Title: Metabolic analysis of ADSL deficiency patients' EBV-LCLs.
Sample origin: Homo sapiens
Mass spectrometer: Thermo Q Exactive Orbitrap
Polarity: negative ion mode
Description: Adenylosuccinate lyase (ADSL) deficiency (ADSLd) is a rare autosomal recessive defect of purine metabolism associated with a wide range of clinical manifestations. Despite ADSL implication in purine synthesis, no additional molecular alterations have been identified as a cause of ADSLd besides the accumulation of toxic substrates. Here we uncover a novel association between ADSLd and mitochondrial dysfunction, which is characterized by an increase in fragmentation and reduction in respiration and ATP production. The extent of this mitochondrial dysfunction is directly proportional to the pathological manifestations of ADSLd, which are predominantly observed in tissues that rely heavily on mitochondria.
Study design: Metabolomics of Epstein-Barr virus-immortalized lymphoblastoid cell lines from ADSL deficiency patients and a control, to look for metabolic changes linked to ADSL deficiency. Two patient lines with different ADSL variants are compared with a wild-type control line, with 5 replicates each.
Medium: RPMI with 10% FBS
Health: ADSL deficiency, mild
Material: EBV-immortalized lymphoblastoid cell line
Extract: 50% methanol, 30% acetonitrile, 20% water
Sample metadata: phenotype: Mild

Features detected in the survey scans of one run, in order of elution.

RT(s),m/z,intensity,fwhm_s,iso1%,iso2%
351,266.741,7.0e4,94,-,-
351,260.980,5.2e4,28,-,-
351,150.042,5.1e4,15,-,-
351,94.993,4.9e4,6,-,-
352,219.142,7.1e4,11,-,-
354,170.082,1.1e5,90,-,-
354,219.208,6.7e4,16,-,-
354,163.897,5.5e4,35,-,-
354,244.171,5.4e4,6,-,-
355,206.047,1.9e5,140,-,-
355,124.116,6.9e4,13,-,-
356,169.850,6.4e5,33,-,-
356,187.098,1.1e5,56,-,-
356,158.851,5.0e4,24,-,-
357,149.045,3.6e5,30,-,-
357,130.095,7.1e4,124,-,-
357,290.037,6.5e4,14,-,-
357,166.023,5.4e4,25,-,-
357,115.921,5.1e4,19,-,-
359,208.104,1.2e5,25,-,-
359,269.103,6.7e4,39,-,-
360,124.117,1.4e5,9,-,-
360,124.109,9.7e4,8,-,-
360,220.110,5.0e4,18,-,-
361,80.917,4.2e5,6,-,-
361,124.137,8.4e4,5,-,-
361,263.183,7.0e4,18,-,-
361,94.978,6.2e4,99,-,-
361,281.140,5.5e4,16,-,-
361,245.103,5.3e4,30,-,-
362,125.119,8.6e4,23,-,-
362,204.913,6.3e4,98,-,-
362,209.082,5.8e4,23,-,-
362,311.114,5.0e4,18,-,-
364,146.966,3.4e5,51,-,-
364,117.075,2.2e5,21,-,-
364,260.129,8.5e4,43,-,-
364,307.167,8.0e4,44,-,-
364,336.051,7.2e4,21,-,-
364,270.079,7.1e4,19,-,-
364,84.991,4.9e4,16,-,-
364,351.145,4.8e4,11,-,-
364,219.139,4.8e4,9,-,-
365,80.012,3.7e5,40,-,-
365,381.204,9.8e4,40,-,-
365,376.044,6.3e4,20,-,-
365,442.015,5.8e4,14,-,-
366,298.087,3.2e5,23,16,-
366,212.024,2.2e5,23,-,-
366,271.234,2.1e5,15,-,-
366,164.114,1.7e5,24,-,-
366,298.047,6.0e4,25,-,-
367,123.116,5.4e5,21,-,-
367,290.029,8.5e4,96,-,-
367,72.009,6.0e4,124,-,-
369,220.008,2.3e5,25,-,-
369,124.127,1.9e5,21,-,-
369,250.037,1.2e5,127,-,-
369,124.137,9.4e4,14,-,-
369,190.016,9.1e4,147,-,-
369,124.108,8.7e4,10,-,-
369,194.940,5.6e4,11,-,-
370,125.900,4.6e5,14,-,-
370,98.967,4.1e5,5,-,-
370,127.897,1.8e5,23,-,-
370,124.126,1.5e5,24,-,-
370,223.798,1.3e5,13,-,-
370,221.800,1.0e5,13,-,-
370,124.107,5.1e4,9,-,-
370,305.176,5.0e4,14,-,-
371,73.029,4.8e5,25,-,-
371,96.977,3.0e5,34,-,-
371,225.796,7.1e4,16,-,-
371,111.009,5.0e4,21,-,-
372,151.061,3.8e5,18,-,-
372,135.024,7.1e4,9,-,-
372,325.985,5.3e4,9,-,-
372,219.143,5.1e4,25,-,-
374,115.040,3.9e5,13,-,-
374,183.066,5.1e4,26,-,-
375,219.187,1.5e5,34,-,-
375,182.080,8.2e4,9,-,-
375,286.891,8.1e4,9,-,-
375,214.783,5.9e4,15,-,-
375,219.210,5.7e4,14,-,-
376,180.926,1.7e5,14,-,-
376,246.898,1.0e5,9,-,-
376,158.944,6.6e4,14,-,-
377,140.934,6.4e4,11,-,-
377,182.923,5.8e4,11,-,-
379,174.012,5.2e4,8,-,-
380,172.015,1.1e5,15,-,-
380,198.892,1.1e5,11,-,-
380,200.889,6.3e4,11,-,-
380,238.885,4.8e4,9,-,-
381,125.900,1.6e5,10,-,-
381,137.034,1.3e5,19,-,-
381,135.025,8.8e4,19,-,-
383,92.928,5.7e5,6,-,-
383,213.784,5.2e4,10,-,-
383,283.119,5.0e4,15,-,-
383,253.916,4.9e4,10,-,-
384,224.013,1.1e5,14,-,-
384,176.843,6.3e4,13,-,-
385,115.040,4.1e5,18,-,-
385,188.041,7.9e4,14,-,-
386,249.920,1.8e5,15,-,-
386,192.988,1.1e5,20,-,-
386,251.918,9.2e4,15,-,-
386,347.888,6.4e4,9,-,-
386,250.835,5.3e4,8,-,-
387,189.035,4.1e5,19,-,-
387,197.808,3.2e5,5,-,-
387,195.811,2.4e5,9,-,-
387,199.805,1.8e5,6,-,-
387,160.842,1.3e5,6,-,-
387,219.166,1.2e5,18,-,-
387,153.869,8.3e4,24,-,-
387,174.839,7.9e4,15,-,-
387,155.866,7.3e4,6,-,-
387,138.890,6.0e4,15,-,-
387,259.097,5.7e4,21,-,-
389,173.828,5.3e5,29,-,-
389,132.900,2.7e5,38,-,-
389,308.995,2.5e5,30,-,-
389,114.052,1.2e5,13,-,-
389,226.049,9.6e4,29,-,-
389,172.842,8.8e4,19,-,-
389,270.075,8.4e4,10,-,-
389,204.088,8.3e4,8,-,-
389,178.843,7.2e4,9,-,-
389,114.069,7.1e4,9,-,-
389,175.826,6.1e4,18,-,-
389,267.075,5.9e4,31,-,-
389,189.040,5.9e4,10,-,-
390,417.180,3.6e5,31,-,-
390,247.923,1.3e5,16,-,-
390,281.091,1.0e5,33,-,-
390,114.068,7.9e4,19,-,-
390,333.112,6.8e4,9,-,-
390,126.056,5.9e4,14,-,-
391,103.999,5.9e5,25,-,-
391,114.060,1.2e5,19,-,-
391,189.077,8.3e4,45,-,-
391,328.169,7.3e4,24,-,-
391,220.083,7.2e4,21,-,-
391,422.160,5.6e4,11,-,-
393,135.895,6.3e5,45,10,32
393,75.009,2.3e5,6,-,-
393,240.065,2.3e5,34,-,-
393,118.952,2.1e5,44,-,-
393,135.024,1.8e5,19,-,-
393,191.056,8.2e4,20,-,-
393,132.921,7.2e4,25,-,-
393,539.845,5.2e4,26,-,-
393,240.088,5.0e4,16,-,-
394,258.056,1.6e5,25,-,-
394,135.034,1.6e5,28,-,-
394,125.900,1.1e5,10,-,-
394,295.084,6.5e4,8,-,-
394,217.049,6.1e4,11,-,-
394,141.924,5.8e4,24,-,-
394,231.088,5.0e4,23,-,-
395,74.962,3.6e5,43,-,-
395,96.966,1.6e5,16,-,-
395,419.177,1.1e5,30,-,-
395,242.062,8.0e4,30,-,-
395,207.087,5.5e4,11,-,-
395,159.030,4.9e4,23,-,-
396,114.060,1.1e5,6,-,-
396,334.992,8.5e4,18,-,-
396,386.183,7.1e4,19,-,-
396,212.887,5.9e4,20,-,-
396,218.067,5.6e4,21,-,-
396,103.015,4.8e4,10,-,-
398,268.801,4.8e5,31,-,-
398,256.060,4.3e5,31,-,-
398,192.088,1.7e5,29,-,-
398,272.795,1.2e5,31,-,-
398,418.184,9.9e4,13,-,-
398,479.889,9.7e4,13,-,-
398,120.949,7.7e4,35,-,-
398,411.090,6.3e4,28,-,-
398,284.775,6.3e4,10,-,-
398,216.088,5.5e4,14,-,-
398,481.886,4.8e4,6,-,-
399,154.869,2.1e5,31,-,-
399,208.845,1.4e5,35,-,-
399,114.043,8.4e4,16,-,-
399,226.109,7.9e4,33,-,-
399,279.053,6.4e4,10,-,-
399,214.884,5.8e4,15,-,-
399,144.030,5.6e4,8,-,-
399,128.072,4.9e4,14,-,-
400,142.051,2.6e5,88,-,-
400,75.009,2.2e5,14,-,-
400,99.926,1.3e5,24,-,-
400,329.153,1.2e5,33,-,-
400,238.049,9.8e4,30,-,-
400,261.055,9.4e4,19,-,-
400,199.007,9.2e4,11,-,-
400,316.981,8.1e4,25,-,-
400,504.630,8.0e4,19,-,-
400,442.677,7.9e4,21,-,-
400,191.020,7.7e4,26,-,-
400,419.934,7.0e4,8,-,-
400,203.056,5.0e4,23,-,-
401,328.757,1.9e5,30,-,-
401,324.763,1.3e5,29,-,-
401,162.839,8.5e4,13,-,-
401,194.997,8.0e4,18,-,-
401,244.119,7.0e4,13,-,-
401,108.938,5.8e4,13,-,-
401,284.091,5.5e4,21,-,-
401,259.082,5.2e4,29,-,-
403,188.093,4.2e5,28,-,-
403,152.872,3.2e5,31,-,-
403,99.970,1.2e5,31,-,-
403,242.104,1.1e5,35,-,-
403,233.103,6.2e4,24,-,-
403,537.847,6.0e4,15,-,-
403,150.033,5.4e4,10,-,-
403,156.866,5.0e4,23,-,-
404,330.754,9.6e4,29,-,-
404,502.633,8.7e4,20,-,-
404,259.059,7.9e4,19,-,-
404,382.722,6.8e4,11,-,-
404,128.901,6.4e4,14,-,-
404,562.589,5.8e4,20,-,-
404,217.072,5.0e4,24,-,-
405,266.804,2.9e5,31,-,-
405,386.716,1.2e5,26,-,-
405,100.971,7.3e4,26,-,-
405,185.022,6.1e4,10,-,-
405,500.636,5.7e4,28,-,-
405,281.129,5.2e4,11,-,-
406,154.928,5.3e4,14,-,-
406,316.140,5.1e4,31,-,-
408,270.798,3.2e5,33,-,-
408,239.004,1.2e5,20,-,-
408,361.975,1.1e5,28,-,-
408,444.674,9.8e4,26,-,-
408,388.713,9.7e4,18,-,-
408,421.931,9.2e4,31,-,-
408,560.592,6.8e4,19,-,-
409,268.902,2.4e5,33,-,-
409,384.719,1.4e5,26,-,-
409,154.881,1.4e5,28,-,-
409,446.671,7.7e4,16,-,-
409,307.167,7.4e4,19,-,-
409,144.870,6.2e4,11,-,-
409,217.048,5.3e4,6,-,-
409,172.061,4.8e4,33,-,-
410,212.929,3.8e5,18,-,-
410,326.760,2.0e5,31,-,-
410,289.909,1.9e5,15,-,-
410,233.924,1.8e5,14,-,-
410,98.975,1.4e5,13,-,-
410,290.906,1.1e5,13,-,-
410,346.879,1.1e5,10,-,-
410,80.975,8.0e4,19,-,-
410,311.912,7.9e4,10,-,-
410,442.867,7.3e4,8,-,-
410,335.903,5.7e4,5,-,-
411,287.912,4.3e5,16,-,-
411,152.884,3.4e5,29,-,-
411,330.919,2.7e5,11,33,49
411,132.946,1.9e5,11,-,-
411,336.899,1.9e5,11,-,-
411,96.973,1.7e5,14,-,-
411,406.903,1.2e5,10,-,-
411,318.061,1.1e5,9,-,-
411,306.013,1.1e5,30,-,-
411,197.093,1.1e5,21,-,-
411,234.922,1.0e5,13,-,-
411,108.902,9.3e4,19,-,-
411,146.867,7.2e4,11,-,-
411,119.947,6.7e4,16,-,-
411,306.077,6.3e4,8,-,-
411,138.875,6.2e4,9,-,-
411,254.939,5.9e4,9,-,-
411,110.899,5.9e4,9,-,-
411,258.921,5.8e4,9,-,-
411,134.943,5.6e4,8,-,-
411,234.931,5.4e4,7,-,-
411,423.928,5.1e4,16,-,-
413,364.890,4.0e5,13,24,47
413,150.887,3.5e5,30,-,-
413,312.909,2.8e5,13,27,38
413,174.947,2.4e5,10,-,-
413,212.839,1.3e5,33,-,-
413,205.075,1.2e5,15,-,-
413,252.942,1.1e5,6,-,-
413,208.925,1.1e5,11,-,-
413,198.954,9.5e4,14,-,-
413,282.085,9.3e4,11,-,-
413,130.889,8.2e4,8,-,-
413,128.892,8.0e4,8,-,-
413,160.842,7.3e4,5,-,-
413,390.887,7.0e4,9,-,-
413,347.138,6.8e4,6,-,-
413,78.959,6.7e4,9,-,-
413,72.943,5.5e4,18,-,-
413,149.024,5.1e4,6,-,-
413,158.046,4.9e4,16,-,-
414,132.954,4.5e5,33,-,-
414,196.065,1.8e5,29,-,-
414,310.902,1.5e5,11,-,-
414,270.899,1.0e5,28,-,-
414,127.015,7.6e4,11,-,-
414,132.030,7.6e4,23,-,-
414,223.109,6.8e4,39,-,-
414,292.892,6.6e4,8,-,-
414,271.228,5.0e4,13,-,-
414,370.869,4.9e4,8,-,-
415,210.842,2.2e5,31,-,-
415,76.970,2.1e5,9,-,-
415,304.016,1.5e5,34,-,-
415,178.054,8.2e4,24,-,-
415,276.932,7.3e4,10,-,-
415,329.923,6.4e4,9,-,-
416,363.972,1.2e5,31,-,-
416,131.957,6.2e4,15,-,-
418,146.046,8.6e4,43,-,-
418,198.023,8.1e4,19,-,-
418,139.015,7.7e4,11,-,-
419,162.041,1.7e5,8,-,-
419,76.959,1.6e5,45,-,-
419,245.043,1.4e5,28,-,-
419,271.119,7.7e4,10,-,-
419,155.866,6.0e4,5,-,-
419,411.090,5.7e4,6,-,-
419,132.921,5.5e4,8,-,-
419,105.019,5.0e4,11,-,-
419,181.062,4.8e4,9,-,-
420,115.040,5.0e5,19,-,-
420,129.056,4.9e5,195,-,-
420,138.860,2.7e5,47,-,-
420,197.808,8.9e4,8,-,-
420,168.078,6.7e4,19,-,-
420,269.249,6.5e4,10,-,-
420,199.805,5.2e4,9,-,-
421,87.009,3.2e5,488,-,-
421,176.826,2.7e5,9,-,-
421,200.889,1.0e5,4,-,-
421,154.037,9.7e4,110,-,-
421,152.072,9.2e4,196,-,-
421,224.013,8.6e4,8,-,-
421,238.885,7.8e4,4,-,-
421,195.811,7.4e4,9,-,-
421,308.996,6.6e4,6,-,-
421,175.826,6.5e4,8,-,-
421,297.244,6.2e4,32,-,-
421,212.786,5.9e4,8,-,-
421,176.843,5.3e4,23,-,-
423,180.926,1.5e5,10,-,-
423,214.783,1.2e5,9,-,-
423,198.892,9.9e4,6,-,-
423,216.781,9.0e4,11,-,-
423,182.923,6.2e4,8,-,-
423,247.040,5.1e4,9,-,-
424,123.902,5.9e5,6,-,-
424,73.029,4.5e5,5,-,-
424,85.030,4.0e5,20,-,-
424,116.929,3.0e5,8,-,-
424,213.784,1.5e5,8,-,-
424,215.781,9.8e4,8,-,-
424,286.891,9.5e4,8,-,-
424,246.898,9.3e4,8,-,-
424,352.863,5.0e4,6,-,-
424,218.778,5.0e4,5,-,-
425,80.965,2.8e5,71,-,-
425,85.004,1.9e5,198,-,-
425,211.786,9.3e4,6,-,-
425,243.062,7.9e4,23,-,-
425,283.069,4.8e4,20,-,-
427,130.931,1.2e5,119,-,-
428,141.067,2.7e5,77,-,-
429,114.936,7.3e4,9,-,-
430,219.144,5.5e4,11,-,-
432,115.040,4.7e5,73,7,-
432,219.186,1.1e5,18,-,-
432,225.796,9.2e4,19,-,-
434,179.056,5.3e5,27,11,-
434,103.999,5.0e5,9,-,-
434,130.087,3.9e5,219,-,-
435,73.030,5.0e5,19,7,-
435,76.970,3.1e5,23,-,-
435,221.800,1.2e5,39,-,-
435,181.029,5.6e4,23,-,-
437,125.900,5.5e5,33,-,-
437,187.109,7.3e4,22,-,-
437,315.094,7.2e4,16,-,-
438,242.042,1.8e5,18,-,-
438,223.798,1.6e5,35,-,-
438,417.189,7.8e4,11,-,-
438,94.993,4.8e4,18,-,-
439,260.980,4.7e5,24,-,-
439,258.982,4.7e5,25,-,-
439,202.049,3.2e5,20,-,-
